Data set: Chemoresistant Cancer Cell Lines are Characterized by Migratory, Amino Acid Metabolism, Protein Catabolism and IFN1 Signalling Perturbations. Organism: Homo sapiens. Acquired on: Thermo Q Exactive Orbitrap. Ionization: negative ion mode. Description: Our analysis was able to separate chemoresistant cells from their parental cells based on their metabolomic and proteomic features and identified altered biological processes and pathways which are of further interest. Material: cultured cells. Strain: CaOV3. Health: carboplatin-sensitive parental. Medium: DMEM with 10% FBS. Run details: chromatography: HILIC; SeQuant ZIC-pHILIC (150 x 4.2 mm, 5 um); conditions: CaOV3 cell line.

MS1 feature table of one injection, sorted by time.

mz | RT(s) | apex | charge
146.095 | 1305 | 7.0e5 | -
243.075 | 1305 | 5.5e5 | -
96.969 | 1311 | 4.4e6 | 1
94.980 | 1315 | 1.8e6 | -
100.985 | 1323 | 7.9e5 | -
96.969 | 1324 | 4.2e6 | -
96.969 | 1332 | 4.2e6 | -
96.969 | 1339 | 4.1e6 | -
90.971 | 1341 | 1.0e6 | -
94.980 | 1341 | 1.7e6 | -
90.971 | 1346 | 1.1e6 | -
96.969 | 1349 | 4.0e6 | -
105.936 | 1352 | 6.3e5 | -
100.985 | 1353 | 7.0e5 | -
96.969 | 1357 | 3.9e6 | -
229.061 | 1373 | 7.6e5 | -
174.101 | 1373 | 7.2e5 | -
347.215 | 1374 | 2.7e6 | 1
521.326 | 1374 | 9.7e5 | 1
131.082 | 1375 | 4.2e6 | -
271.081 | 1376 | 1.0e6 | -
195.086 | 1377 | 1.0e6 | -
369.197 | 1377 | 7.3e5 | -
105.936 | 1377 | 6.5e5 | -
183.112 | 1379 | 5.7e5 | -
105.936 | 1381 | 6.7e5 | -
90.971 | 1384 | 8.9e5 | -
94.980 | 1390 | 1.5e6 | -
96.969 | 1391 | 3.7e6 | -
105.936 | 1392 | 5.9e5 | -
96.969 | 1400 | 3.7e6 | -
94.980 | 1409 | 1.3e6 | -
105.936 | 1409 | 5.4e5 | -
94.980 | 1415 | 1.3e6 | -
90.971 | 1417 | 1.0e6 | -
100.985 | 1419 | 6.2e5 | -
94.980 | 1428 | 1.3e6 | -
100.985 | 1435 | 6.6e5 | -
94.980 | 1436 | 1.4e6 | -
90.971 | 1439 | 1.0e6 | -
100.985 | 1444 | 6.7e5 | -
90.971 | 1445 | 9.8e5 | -
100.985 | 1449 | 5.9e5 | -
90.971 | 1456 | 9.9e5 | -
94.993 | 1457 | 5.4e5 | -
94.980 | 1459 | 1.3e6 | -
90.971 | 1462 | 9.9e5 | -
94.993 | 1466 | 5.6e5 | -
94.980 | 1472 | 1.3e6 | -
90.971 | 1481 | 1.0e6 | -
100.985 | 1481 | 6.0e5 | -
90.971 | 1489 | 1.0e6 | -
96.969 | 1492 | 2.9e6 | -
100.985 | 1493 | 5.9e5 | -
94.993 | 1496 | 6.1e5 | -
100.985 | 1504 | 5.6e5 | -
94.980 | 1507 | 1.1e6 | -
94.980 | 1526 | 9.9e5 | -
94.980 | 1532 | 1.0e6 | -
118.933 | 1541 | 5.6e5 | -
100.985 | 1552 | 5.5e5 | -
100.985 | 1564 | 5.3e5 | -
94.980 | 1567 | 1.0e6 | -
100.985 | 1579 | 6.0e5 | -
90.971 | 1601 | 1.2e6 | -
94.980 | 1601 | 1.1e6 | -
100.985 | 1601 | 6.0e5 | -
90.971 | 1614 | 1.0e6 | -
105.936 | 1614 | 5.3e5 | -
94.980 | 1616 | 2.1e6 | -
172.830 | 1619 | 3.9e6 | -
172.958 | 1619 | 3.2e6 | -
168.836 | 1619 | 3.2e6 | -
208.934 | 1619 | 1.8e6 | -
174.828 | 1619 | 1.7e6 | -
210.931 | 1619 | 6.7e5 | -
232.924 | 1619 | 6.3e5 | -
154.947 | 1619 | 6.0e5 | -
312.730 | 1620 | 4.2e6 | 1
232.763 | 1620 | 1.8e6 | -
293.175 | 1620 | 1.3e6 | 1
234.761 | 1620 | 1.3e6 | -
230.766 | 1620 | 9.3e5 | -
170.997 | 1620 | 9.1e5 | -
221.800 | 1621 | 3.4e6 | -
225.795 | 1621 | 2.9e6 | -
310.733 | 1621 | 2.2e6 | -
169.834 | 1621 | 1.7e6 | -
316.726 | 1621 | 1.3e6 | -
167.836 | 1621 | 1.3e6 | -
227.793 | 1621 | 7.9e5 | -
171.831 | 1621 | 7.6e5 | -
401.663 | 1622 | 1.5e6 | 1
405.659 | 1622 | 8.0e5 | -
399.665 | 1622 | 7.2e5 | -
157.123 | 1622 | 6.4e5 | 1
492.593 | 1622 | 6.1e5 | -
301.767 | 1623 | 3.6e6 | 1
392.697 | 1623 | 2.3e6 | 1
171.139 | 1623 | 1.1e6 | 1
